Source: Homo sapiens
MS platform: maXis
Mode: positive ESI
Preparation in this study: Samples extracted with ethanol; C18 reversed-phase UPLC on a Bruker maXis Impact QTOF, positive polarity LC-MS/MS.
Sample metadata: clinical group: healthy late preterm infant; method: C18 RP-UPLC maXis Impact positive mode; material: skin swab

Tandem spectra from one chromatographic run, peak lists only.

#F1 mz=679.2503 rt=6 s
[365.1366 = 1000, 337.1052 = 645, 366.1393 = 249, 338.1096 = 82]

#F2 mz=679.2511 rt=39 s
[365.1361 = 1000, 337.1045 = 482, 366.1401 = 243, 338.1066 = 168, 367.1464 = 38]

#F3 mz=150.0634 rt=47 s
[105.0352 = 1000, 95.0501 = 333, 77.0399 = 222, 106.0396 = 138, 77.0245 = 46]

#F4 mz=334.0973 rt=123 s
[149.0601 = 1000, 105.0343 = 265, 150.0626 = 90, 215.0268 = 37]

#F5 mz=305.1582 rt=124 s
[305.1565 = 1000, 137.0608 = 104]

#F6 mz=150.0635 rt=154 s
[105.0346 = 1000, 95.0495 = 294, 77.0397 = 186, 106.0453 = 53]

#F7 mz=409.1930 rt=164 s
[391.1942 = 1000, 407.1913 = 794, 392.1985 = 247, 261.0670 = 173, 243.0537 = 162]

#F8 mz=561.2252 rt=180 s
[387.1352 = 1000, 249.0652 = 826, 231.0562 = 311, 337.1080 = 129, 388.1391 = 125, 213.0448 = 83, 405.1455 = 69, 250.0683 = 62, 232.0596 = 47, 527.1592 = 32, 305.0905 = 30]

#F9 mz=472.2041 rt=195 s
[472.2052 = 1000, 454.1939 = 494, 455.1966 = 104, 390.2325 = 68, 171.0907 = 51, 158.0824 = 43, 456.1950 = 41, 426.2017 = 34, 275.0880 = 33, 215.0245 = 32, 233.0802 = 32, 469.2544 = 29, 265.1420 = 29, 265.1021 = 26, 247.0835 = 25, 251.1233 = 25, 285.0929 = 25, 283.0918 = 24]

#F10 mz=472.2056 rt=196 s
[472.2056 = 1000, 454.1953 = 454, 455.1907 = 110, 390.2332 = 82, 426.2082 = 67, 265.1429 = 63, 469.2489 = 57, 247.0890 = 47, 171.0950 = 43, 275.0836 = 43, 158.0876 = 43, 454.1487 = 43, 215.0204 = 41, 233.0795 = 41, 279.1411 = 41, 451.2403 = 38, 470.2867 = 37, 293.0861 = 35]

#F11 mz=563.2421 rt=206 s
[319.1087 = 1000, 301.0987 = 396, 263.0817 = 186, 320.1128 = 140, 245.0714 = 129, 267.1600 = 80, 563.2411 = 78, 337.1103 = 59, 321.1275 = 45, 302.1017 = 40, 247.0952 = 36, 227.0608 = 30]

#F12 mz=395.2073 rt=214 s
[395.2074 = 1000, 393.1916 = 270, 263.0825 = 66, 245.0733 = 55, 211.0964 = 37, 135.1200 = 28, 133.1025 = 20, 193.1581 = 17, 215.0934 = 15, 137.0970 = 13, 227.0624 = 12, 377.1971 = 12, 375.1816 = 11, 191.1440 = 11, 167.0721 = 10, 158.9970 = 10, 149.0641 = 10, 285.1436 = 10]

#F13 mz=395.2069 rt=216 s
[395.2069 = 1000, 393.1917 = 290, 245.0721 = 98, 263.0812 = 77, 211.0947 = 61, 393.1292 = 24, 379.1796 = 21, 375.1847 = 20, 137.0974 = 18, 247.0995 = 17, 379.2111 = 17, 125.0921 = 17]

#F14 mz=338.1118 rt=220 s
[338.1141 = 1000, 336.1936 = 502, 170.0634 = 410, 163.1107 = 389, 167.0706 = 374, 109.0668 = 319, 161.0963 = 307, 267.1592 = 289, 141.0540 = 264, 233.1222 = 246, 155.0329 = 234, 187.1116 = 231]

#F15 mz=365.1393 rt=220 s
[365.1432 = 1000, 363.1930 = 670, 349.1981 = 379, 107.0514 = 279, 345.1917 = 199, 265.0763 = 172, 347.1924 = 171, 158.9991 = 127, 197.0138 = 120, 346.1822 = 116, 363.1461 = 116, 243.1013 = 112, 81.0733 = 111, 289.0774 = 105, 163.0755 = 101, 303.1573 = 101, 98.9764 = 93]

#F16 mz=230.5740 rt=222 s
[215.0249 = 1000, 105.0352 = 885, 197.0137 = 644, 149.0612 = 433, 179.0031 = 316, 160.9914 = 137, 95.0507 = 111, 106.0398 = 106, 216.0270 = 103, 163.0280 = 62, 150.0650 = 60, 198.0178 = 56, 119.0019 = 44, 77.0411 = 43, 181.0414 = 36]

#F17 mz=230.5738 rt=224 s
[105.0354 = 1000, 215.0248 = 994, 197.0139 = 658, 149.0615 = 543, 179.0032 = 373, 160.9918 = 161, 95.0502 = 118, 216.0276 = 101, 106.0382 = 87, 150.0649 = 70, 181.0415 = 62, 163.0292 = 60, 119.0017 = 44, 198.0185 = 43, 117.0031 = 40, 77.0396 = 38, 219.0165 = 38, 145.0177 = 34]

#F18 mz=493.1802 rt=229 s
[301.0993 = 1000, 285.0675 = 363, 319.1100 = 280, 267.0555 = 219, 283.0861 = 211, 215.0245 = 201, 233.0815 = 160, 263.0813 = 153, 303.0359 = 152, 283.1559 = 150, 302.1008 = 122, 281.1391 = 107, 491.2644 = 100, 281.1738 = 82, 197.0142 = 80, 245.0725 = 71, 286.0720 = 55, 179.0039 = 52]

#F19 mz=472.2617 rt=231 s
[472.2620 = 1000, 233.0806 = 221, 265.1430 = 177, 469.2490 = 175, 469.7511 = 166, 261.1101 = 145, 133.0876 = 141, 470.2494 = 105, 177.1124 = 84, 263.1272 = 71, 145.0794 = 48, 285.1162 = 44, 89.0622 = 40, 283.0262 = 40, 197.0160 = 40, 262.1220 = 39, 451.2732 = 36, 455.1741 = 36]

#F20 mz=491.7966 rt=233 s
[133.0883 = 1000, 301.0990 = 774, 89.0611 = 750, 281.1734 = 656, 281.1406 = 509, 197.0170 = 478, 283.1510 = 392, 303.1112 = 387, 233.0826 = 365, 489.2511 = 363, 177.1141 = 355, 265.1439 = 344, 261.1238 = 307, 489.2114 = 288, 279.1213 = 283, 303.1384 = 267, 319.0915 = 261, 215.0249 = 253]

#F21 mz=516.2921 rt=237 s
[516.2893 = 1000, 305.1394 = 530, 133.0882 = 257, 124.0805 = 178, 177.1144 = 163, 89.0629 = 161, 513.2737 = 136, 191.1463 = 125, 193.1606 = 119, 127.0386 = 105, 137.0985 = 104, 102.0685 = 101, 233.0834 = 86, 513.7764 = 82, 146.0955 = 78, 307.1602 = 65, 135.0827 = 57, 514.2674 = 54]

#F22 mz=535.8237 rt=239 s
[133.0877 = 1000, 89.0621 = 674, 337.1075 = 590, 177.1162 = 500, 102.0708 = 377, 533.2973 = 366, 261.1001 = 333, 188.1106 = 264, 166.0916 = 254, 323.1465 = 189, 277.0948 = 161, 338.1129 = 161, 124.0852 = 151, 325.1622 = 151, 325.1308 = 144, 87.0484 = 139, 149.0598 = 138, 331.1627 = 133]

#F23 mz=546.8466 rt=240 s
[337.1082 = 1000, 338.1110 = 218, 233.0807 = 116, 133.0870 = 73, 89.0615 = 39, 177.1142 = 37]

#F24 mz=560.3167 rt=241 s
[560.3166 = 1000, 337.1079 = 259, 557.3069 = 125, 557.8117 = 97, 133.0899 = 83, 249.1476 = 64, 89.0622 = 47, 144.0784 = 44, 558.3051 = 41, 349.1997 = 37, 277.1030 = 35, 149.0611 = 32, 335.1873 = 29, 351.1870 = 25, 177.1142 = 24, 338.1111 = 24, 321.1567 = 23, 351.2213 = 20]

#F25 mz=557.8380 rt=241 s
[133.0866 = 1000, 277.0970 = 894, 89.0631 = 675, 144.0790 = 573, 259.0873 = 530, 347.1519 = 360, 177.1089 = 304, 555.1899 = 299, 347.1927 = 244, 285.0698 = 241, 351.1826 = 241, 149.0626 = 239, 166.0938 = 228, 215.0288 = 226, 337.1092 = 222, 349.2042 = 222, 221.1387 = 213, 241.0780 = 203]

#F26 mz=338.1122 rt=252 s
[338.1121 = 1000, 149.0622 = 226, 197.0136 = 214, 127.0779 = 167, 215.0222 = 162]

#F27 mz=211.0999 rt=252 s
[105.0350 = 1000, 149.0606 = 587, 95.0525 = 150, 106.0407 = 101, 77.0414 = 96, 150.0624 = 65, 91.0566 = 41]

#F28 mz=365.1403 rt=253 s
[365.1433 = 1000, 363.1821 = 563, 347.1875 = 190, 349.2023 = 179, 195.1013 = 173, 247.0885 = 161, 249.1476 = 114, 215.0265 = 90, 265.1028 = 89, 151.1178 = 88, 163.0777 = 83, 145.1017 = 80, 139.0754 = 78, 121.0996 = 77, 125.0613 = 77]

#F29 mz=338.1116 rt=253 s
[338.1118 = 1000, 247.0887 = 365, 336.1879 = 284, 335.1915 = 231]

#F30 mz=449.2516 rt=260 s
[449.2565 = 1000, 447.2452 = 201, 227.1270 = 171, 139.0772 = 166, 125.0972 = 153, 245.1403 = 129, 189.1144 = 122, 167.0701 = 105, 121.1042 = 98, 433.2617 = 86, 233.0787 = 81, 153.0935 = 77, 335.1878 = 75, 429.2122 = 74, 105.0341 = 74, 335.1634 = 74, 251.1240 = 67, 109.0668 = 62]

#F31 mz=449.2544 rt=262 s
[449.2570 = 1000, 447.2383 = 316, 227.1302 = 215, 139.0762 = 176, 245.1448 = 129, 433.2673 = 114, 189.1152 = 111, 335.1933 = 106, 389.2005 = 91, 277.1031 = 86, 241.1077 = 84, 247.1379 = 84, 135.0834 = 79, 393.2295 = 76, 355.1354 = 74, 205.0907 = 63, 431.2394 = 63, 407.0620 = 61]

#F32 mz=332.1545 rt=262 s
[149.0612 = 1000, 105.0349 = 216, 150.0648 = 115, 209.1192 = 57, 106.0380 = 36]

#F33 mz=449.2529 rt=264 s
[449.2566 = 1000, 447.2403 = 325, 447.2836 = 141, 227.1197 = 135, 139.0770 = 132, 125.0973 = 125, 431.2329 = 125, 171.1046 = 118, 433.2621 = 104, 189.1167 = 103, 245.1426 = 101, 333.1624 = 77, 246.1475 = 76, 233.0811 = 72, 277.0835 = 72, 391.2196 = 72, 95.0871 = 71, 393.2431 = 65]

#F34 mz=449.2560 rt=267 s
[449.2567 = 1000, 447.2388 = 376, 335.1897 = 135, 393.2336 = 120, 125.0960 = 88, 261.1078 = 82, 197.0119 = 80, 277.1066 = 75, 121.1040 = 73, 251.1301 = 65, 149.0964 = 64, 245.1427 = 63, 149.0618 = 63, 215.0273 = 62, 333.1734 = 58, 261.1342 = 56, 319.0927 = 54, 111.0822 = 54]

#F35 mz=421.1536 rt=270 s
[421.1533 = 1000, 419.2455 = 290, 269.1765 = 50, 180.9920 = 44, 335.1873 = 39, 125.0987 = 30, 349.2029 = 30, 121.1038 = 27, 173.1256 = 26, 299.1136 = 26, 123.0799 = 25, 151.1124 = 24, 229.0654 = 24, 419.1752 = 23, 221.1228 = 21, 227.1306 = 20, 135.0824 = 20, 147.1173 = 19]

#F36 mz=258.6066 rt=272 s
[105.0355 = 1000, 215.0256 = 841, 197.0144 = 519, 163.0782 = 395, 179.0036 = 267, 160.9941 = 117, 106.0392 = 104, 95.0509 = 70, 233.0377 = 65, 216.0285 = 55, 209.0722 = 43, 164.0825 = 41, 198.0173 = 38, 191.0632 = 37, 77.0402 = 37, 151.0287 = 36]

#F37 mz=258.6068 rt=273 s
[105.0354 = 1000, 215.0259 = 589, 163.0771 = 357, 197.0140 = 350, 179.0045 = 161, 106.0389 = 94, 160.9942 = 59, 216.0267 = 58, 164.0818 = 52, 151.0320 = 48, 211.0315 = 43, 233.0318 = 36, 95.0503 = 36, 133.0200 = 34]

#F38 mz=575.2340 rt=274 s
[337.1095 = 1000, 261.1128 = 457, 338.1129 = 196, 262.1156 = 68, 339.1113 = 31]

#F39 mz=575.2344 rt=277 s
[337.1096 = 1000, 261.1133 = 620, 338.1135 = 195, 262.1157 = 78, 335.1897 = 34]

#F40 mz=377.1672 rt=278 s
[258.1049 = 1000, 215.0272 = 636, 295.0912 = 364, 197.0151 = 295, 313.0997 = 257, 105.0354 = 178, 179.0043 = 158, 197.0867 = 131, 191.0607 = 107, 209.0712 = 93, 206.0915 = 91, 296.0934 = 84, 160.9941 = 80, 375.1863 = 55, 163.0772 = 51, 259.1061 = 51, 277.0758 = 48, 216.0297 = 48]

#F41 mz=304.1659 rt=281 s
[215.0261 = 1000, 287.1210 = 757, 269.1082 = 471, 197.0151 = 387, 105.0354 = 310, 179.0041 = 210, 231.0938 = 181, 247.0868 = 136, 191.0640 = 135, 257.1096 = 130, 271.1266 = 117, 216.0267 = 109, 233.0383 = 108, 207.0518 = 106, 295.0906 = 105, 243.0932 = 103, 160.9921 = 102, 209.0724 = 99]

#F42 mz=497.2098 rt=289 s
[261.1127 = 1000, 259.0980 = 380, 497.2076 = 196, 437.1869 = 170, 377.1657 = 129, 495.2683 = 117, 262.1141 = 108, 495.2306 = 65, 260.1058 = 61, 175.1150 = 58, 235.1364 = 54, 149.0974 = 43, 133.1049 = 40, 117.0715 = 38, 267.0568 = 38, 438.1542 = 38, 123.0826 = 37, 147.0797 = 35]

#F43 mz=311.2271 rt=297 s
[149.0621 = 1000, 105.0367 = 297, 235.0902 = 146, 151.1126 = 100, 149.0990 = 84, 95.0508 = 77, 119.0872 = 67, 215.0262 = 64, 147.1204 = 63, 179.1107 = 63, 153.0932 = 61, 107.0877 = 58, 165.0945 = 55, 309.2044 = 55, 161.0989 = 53, 109.0669 = 53, 109.1001 = 52, 83.0883 = 51]

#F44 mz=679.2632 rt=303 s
[365.1425 = 1000, 337.1104 = 534, 366.1463 = 191, 338.1133 = 107, 351.2182 = 78, 387.2142 = 54, 367.1166 = 52, 353.2406 = 51, 677.4100 = 51, 367.1449 = 44, 677.3541 = 38, 385.1983 = 33]

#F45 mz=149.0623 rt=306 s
[105.0366 = 1000, 95.0512 = 250, 149.0629 = 183, 106.0394 = 71, 77.0398 = 52]

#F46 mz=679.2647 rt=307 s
[365.1418 = 1000, 337.1098 = 643, 366.1457 = 230, 338.1119 = 96, 353.1066 = 68, 677.3985 = 66, 365.2017 = 52, 387.2131 = 50, 351.2212 = 48, 369.2011 = 42, 367.2160 = 39, 385.1877 = 38, 353.2352 = 37, 363.1891 = 35, 367.1454 = 35, 351.1896 = 31, 347.1881 = 31, 367.1870 = 31]

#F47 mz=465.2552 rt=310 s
[149.0622 = 1000, 465.2546 = 563, 463.2503 = 238, 149.0256 = 225, 259.1581 = 96, 241.1491 = 88, 245.1432 = 80, 105.0367 = 70, 429.2608 = 70, 89.0622 = 68, 381.0969 = 68, 193.0921 = 66, 277.0764 = 66, 135.0827 = 61, 150.0727 = 61, 189.1126 = 59, 150.0271 = 57, 139.1146 = 55]

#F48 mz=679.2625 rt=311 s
[365.1423 = 1000, 337.1091 = 510, 366.1480 = 212, 353.1067 = 161, 338.1127 = 98, 677.3650 = 51, 363.1825 = 44, 387.2189 = 44, 353.2403 = 34, 369.1989 = 33, 349.2029 = 30]

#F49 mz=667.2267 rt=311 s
[353.1064 = 1000, 337.1100 = 503, 354.1100 = 217, 338.1118 = 103, 665.3783 = 55, 622.0392 = 51, 351.2090 = 49, 355.1130 = 36, 372.1757 = 32, 337.0486 = 31]

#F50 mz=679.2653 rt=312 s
[365.1428 = 1000, 337.1110 = 564, 366.1462 = 222, 338.1142 = 152, 353.1069 = 141, 677.4016 = 64, 365.1942 = 56, 365.2387 = 51, 351.1770 = 36, 367.1995 = 35, 367.1508 = 35, 365.0711 = 33]

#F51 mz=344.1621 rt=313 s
[163.0782 = 1000, 105.0359 = 813, 240.2352 = 677, 149.0625 = 180, 164.0801 = 129, 241.2415 = 123, 145.1065 = 97, 121.0306 = 64, 165.0587 = 58]

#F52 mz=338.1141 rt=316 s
[338.1142 = 1000, 336.1932 = 366, 215.0328 = 286, 179.0059 = 235, 125.0999 = 233, 107.0850 = 203]

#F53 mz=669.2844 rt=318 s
[669.2835 = 1000, 609.2641 = 668, 353.1075 = 442, 337.1108 = 397, 549.2423 = 299, 227.1472 = 286, 610.2699 = 212, 409.1693 = 162, 489.2149 = 139, 338.1139 = 127, 354.1065 = 117, 169.1022 = 90, 353.2274 = 90, 550.2426 = 89, 353.2024 = 70, 429.1974 = 60, 490.2150 = 55, 309.1506 = 54]

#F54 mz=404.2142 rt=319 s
[105.0726 = 1000, 121.0670 = 809, 93.0720 = 203, 122.0699 = 136, 129.0579 = 118, 147.0683 = 104, 106.0751 = 96, 111.0477 = 92, 267.1296 = 64, 99.0471 = 40, 119.0518 = 39, 85.0309 = 37, 383.1852 = 33]

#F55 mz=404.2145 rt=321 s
[121.0672 = 1000, 105.0722 = 654, 93.0717 = 116, 111.0471 = 105, 129.0572 = 91, 122.0717 = 90, 106.0748 = 84, 147.0729 = 47, 387.1903 = 39, 149.0682 = 37]

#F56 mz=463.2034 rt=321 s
[463.2030 = 1000, 347.1182 = 174, 461.2584 = 94, 461.2924 = 65, 233.0825 = 51, 249.1518 = 32, 155.1123 = 31, 460.2690 = 30, 125.0972 = 29, 245.1421 = 29, 133.1047 = 29]

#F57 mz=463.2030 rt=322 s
[463.2029 = 1000, 347.1143 = 234, 461.2586 = 139, 125.0984 = 117, 348.1193 = 58, 243.0912 = 55, 261.1104 = 53, 135.1212 = 43, 107.0869 = 42, 233.0780 = 39, 255.1644 = 38, 163.0838 = 33, 245.1370 = 31, 241.1480 = 30]

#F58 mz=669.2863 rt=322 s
[669.2845 = 1000, 609.2625 = 624, 549.2429 = 332, 489.2152 = 258, 610.2695 = 224, 337.1100 = 181, 227.1469 = 176, 667.3661 = 146, 429.1956 = 146, 550.2442 = 145, 169.1029 = 114, 353.2022 = 105, 353.1062 = 96, 409.1722 = 88, 338.1110 = 84, 369.1755 = 66, 155.1166 = 62, 287.1653 = 58]

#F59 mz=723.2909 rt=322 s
[409.1703 = 1000, 410.1736 = 287, 337.1121 = 107, 411.1726 = 31]

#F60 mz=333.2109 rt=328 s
[149.0627 = 1000, 105.0365 = 304, 150.0675 = 108, 333.2097 = 43]

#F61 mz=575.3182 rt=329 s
[337.1112 = 1000, 261.1151 = 505, 365.1425 = 269, 338.1163 = 199, 227.1308 = 190, 387.2076 = 127, 573.3229 = 104, 262.1171 = 82, 189.1167 = 80, 366.1438 = 78, 401.2257 = 77, 369.1970 = 74, 143.0696 = 57, 125.0986 = 56, 415.2407 = 56, 383.2114 = 55, 539.3034 = 52, 157.0896 = 51]

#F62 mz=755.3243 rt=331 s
[755.3256 = 1000, 695.2963 = 368, 635.2839 = 205, 696.3042 = 165, 313.1860 = 140, 253.1632 = 84, 636.2822 = 83, 575.2537 = 60, 515.2290 = 58, 365.1448 = 55, 753.4291 = 53, 409.2623 = 50, 410.1768 = 48, 697.3086 = 46, 195.1204 = 45, 576.2603 = 41, 753.3857 = 40, 409.1682 = 40]

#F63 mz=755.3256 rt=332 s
[755.3245 = 1000, 695.3007 = 475, 635.2786 = 253, 696.3017 = 203, 253.1627 = 155, 575.2559 = 141, 636.2816 = 105, 409.1700 = 96, 313.1824 = 93, 697.3118 = 62, 410.1710 = 54, 515.2237 = 54, 576.2619 = 53, 195.1273 = 49, 753.4705 = 43, 254.1643 = 41, 753.4148 = 39, 314.1891 = 32]

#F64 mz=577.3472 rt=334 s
[337.1121 = 1000, 261.1141 = 648, 365.1444 = 341, 338.1135 = 262, 575.3316 = 235, 577.3424 = 222, 227.1328 = 97, 125.0977 = 84, 262.1194 = 76, 189.1169 = 69, 245.1459 = 61, 369.2345 = 53, 385.1992 = 51, 366.1402 = 50, 365.1969 = 39, 383.2177 = 38, 435.2422 = 38, 233.0804 = 36]

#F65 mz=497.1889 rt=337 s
[497.1895 = 1000, 261.1161 = 135, 495.2701 = 125, 381.0980 = 79, 125.0980 = 70, 233.0841 = 67, 151.0781 = 54, 163.1177 = 52, 89.0644 = 48, 285.0699 = 48, 135.0834 = 47, 494.3181 = 45, 125.0629 = 42, 153.0923 = 42, 229.0849 = 39]

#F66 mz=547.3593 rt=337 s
[337.1116 = 1000, 338.1130 = 191, 387.2454 = 182, 233.0812 = 148, 545.3460 = 144, 189.1157 = 101, 125.0968 = 100, 227.1348 = 96, 245.1406 = 81, 529.3478 = 74, 261.1117 = 60, 97.1042 = 56, 369.2353 = 44, 267.2020 = 43, 153.0931 = 41, 143.1068 = 38, 339.1181 = 37, 529.3152 = 36]

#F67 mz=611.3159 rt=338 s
[611.3160 = 1000, 423.2064 = 170, 609.3325 = 75, 437.2221 = 72, 211.0985 = 72, 227.1325 = 35, 438.2283 = 33, 337.1087 = 32, 424.2134 = 26, 213.1161 = 25, 197.0812 = 20, 157.0916 = 19, 401.2261 = 19, 608.3241 = 14, 189.1075 = 14, 151.1157 = 13, 195.1040 = 12, 267.1304 = 12]

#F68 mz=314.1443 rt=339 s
[149.0628 = 1000, 105.0360 = 290, 150.0659 = 103, 245.0779 = 39]

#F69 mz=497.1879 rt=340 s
[497.1869 = 1000, 381.1024 = 302, 233.0829 = 250, 382.1063 = 75, 234.0832 = 35, 261.1156 = 34, 495.3109 = 25, 215.0272 = 21, 173.1355 = 19, 155.1149 = 17, 179.1081 = 14, 305.1065 = 14, 175.1131 = 13, 151.1152 = 13, 149.1025 = 13, 97.1049 = 13, 375.1457 = 13, 324.1643 = 12]

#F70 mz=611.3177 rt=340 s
[611.3171 = 1000, 423.2078 = 213, 609.3292 = 121, 437.2215 = 116, 227.1310 = 47, 211.0999 = 46, 121.1055 = 41, 608.3554 = 40, 125.1001 = 39, 385.1868 = 38, 295.1593 = 36, 337.1110 = 36, 267.1590 = 35, 424.2094 = 34, 438.2297 = 31, 189.1109 = 29, 423.1678 = 28, 293.2167 = 27]

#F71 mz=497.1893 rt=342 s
[497.1887 = 1000, 233.0830 = 253, 381.1033 = 207, 277.0737 = 121, 382.1043 = 53, 129.0558 = 52, 261.1142 = 33, 105.0354 = 25, 375.1503 = 24, 234.0866 = 23, 197.0144 = 22, 495.2645 = 17, 494.3127 = 17, 145.1021 = 15, 278.0769 = 14, 179.1468 = 14, 263.0858 = 13]

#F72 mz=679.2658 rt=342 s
[365.1440 = 1000, 337.1110 = 548, 366.1470 = 209, 338.1139 = 78, 677.3610 = 65, 335.2264 = 63, 677.3972 = 54, 367.1535 = 34]

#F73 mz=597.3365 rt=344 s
[597.3369 = 1000, 595.3578 = 234, 409.2283 = 198, 227.1315 = 126, 437.2254 = 59, 387.2449 = 38, 397.2354 = 35, 410.2299 = 32, 211.1008 = 31, 125.0968 = 28, 594.3388 = 27, 438.2271 = 26, 189.1116 = 26, 337.1110 = 26, 413.2277 = 25, 183.1023 = 22, 439.2293 = 22, 407.0631 = 21]

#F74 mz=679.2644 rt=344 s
[365.1443 = 1000, 337.1103 = 517, 366.1448 = 237, 338.1150 = 122, 677.3472 = 49, 677.4077 = 37, 363.1866 = 36, 365.1993 = 31, 363.2252 = 30]
